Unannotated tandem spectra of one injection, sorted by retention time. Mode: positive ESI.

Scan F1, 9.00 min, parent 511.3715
m/e, Rel. Int.
142.9637, 100
511.3717, 32
144.9585, 16
508.5006, 12
160.9746, 12
211.1643, 11
365.1942, 9
479.5034, 8
230.2215, 7
498.6506, 7
411.3886, 7
299.3242, 7
183.1411, 7
191.1361, 7
251.1646, 7
125.1163, 7
180.2043, 7
154.1523, 6

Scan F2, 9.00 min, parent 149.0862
m/e, Rel. Int.
149.0866, 100
105.0526, 14

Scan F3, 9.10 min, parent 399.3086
m/e, Rel. Int.
399.3078, 100
185.1535, 10
229.8705, 10
85.1033, 9
263.1591, 9
95.0865, 8
88.1168, 8
183.1008, 8
380.3338, 8
200.9343, 8
296.1916, 7
177.1226, 7
119.0441, 7
152.0029, 7
123.1124, 7
141.0989, 7
182.1177, 7
144.9333, 6

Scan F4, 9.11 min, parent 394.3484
m/e, Rel. Int.
394.3460, 100
377.3248, 11
322.2505, 9
337.1018, 7
323.2584, 6
121.0980, 5
111.1125, 5
377.9070, 5
355.2157, 5
133.0851, 5
185.1316, 4
233.0305, 4
370.9451, 4
175.1464, 4
251.1642, 4
195.1185, 4
292.1478, 4
249.1082, 4

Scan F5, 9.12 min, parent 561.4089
m/e, Rel. Int.
561.4131, 100
282.2780, 17
559.5177, 14
175.1333, 13
337.1011, 12
251.1230, 11
247.1168, 8
195.1557, 8
302.7269, 8
310.3031, 8
233.1765, 7
111.0454, 7
257.2269, 7
302.2222, 7
124.0868, 7
157.1082, 7
350.2020, 7
398.2842, 7

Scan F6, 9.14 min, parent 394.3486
m/e, Rel. Int.
394.3499, 100
377.3286, 31
195.1221, 26
322.2549, 19
378.3267, 18
337.1044, 16
183.2162, 12
350.2503, 10
124.0912, 10
189.1197, 10
336.2672, 10
99.0817, 9
117.0569, 9
133.0838, 9
251.1599, 9
145.0958, 8
172.1185, 8
304.2679, 8

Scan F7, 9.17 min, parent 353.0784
m/e, Rel. Int.
353.0769, 100
351.2115, 87
113.1290, 45
351.1250, 40
243.1738, 38
144.1040, 37
219.2165, 37
266.0984, 35
226.9532, 35
103.0768, 34
285.0667, 32
334.1278, 31
123.0815, 30
297.1023, 29
217.0850, 29
335.2569, 29
173.1549, 27
177.0908, 24

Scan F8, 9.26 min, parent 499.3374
m/e, Rel. Int.
499.3386, 100
143.0677, 23
429.1238, 12
231.0622, 11
277.2669, 10
483.4108, 10
186.1499, 9
185.1532, 9
157.0508, 9
177.1620, 9
203.1259, 9
125.0601, 9
160.1248, 8
201.0242, 8
328.6956, 8
189.0523, 8
215.1705, 8
475.1728, 8

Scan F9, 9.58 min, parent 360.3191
m/e, Rel. Int.
163.1384, 100
105.0740, 23
164.1413, 14
165.1443, 4

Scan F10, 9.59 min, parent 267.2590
m/e, Rel. Int.
267.2602, 100
152.0664, 15
249.2383, 14
130.0086, 12
167.1712, 11
149.1233, 10
219.1891, 10
183.1741, 10
223.2076, 10
107.1240, 10
218.7596, 9
250.2507, 9
207.1723, 8
125.1047, 8
173.1700, 8
213.2022, 7
91.0148, 7
204.1386, 6

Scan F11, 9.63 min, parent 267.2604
m/e, Rel. Int.
267.2625, 100
149.1559, 11
127.1234, 11
231.2338, 11
227.2398, 10
147.1738, 9
209.2067, 8
131.1358, 8
183.1772, 7
211.1870, 7
251.1390, 7
147.1955, 6
237.2036, 6
251.2903, 6
265.2779, 6
265.2391, 6
249.2464, 6
208.1985, 5

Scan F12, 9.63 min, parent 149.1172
m/e, Rel. Int.
149.1183, 100
105.0786, 18
80.9796, 17
91.0909, 13
82.9745, 12

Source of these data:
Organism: Homo sapiens
Instrument: maXis
Preparation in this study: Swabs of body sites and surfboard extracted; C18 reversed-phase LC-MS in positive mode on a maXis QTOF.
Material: skin swab: Head
Method: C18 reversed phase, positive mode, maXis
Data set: Surferbiome Ireland
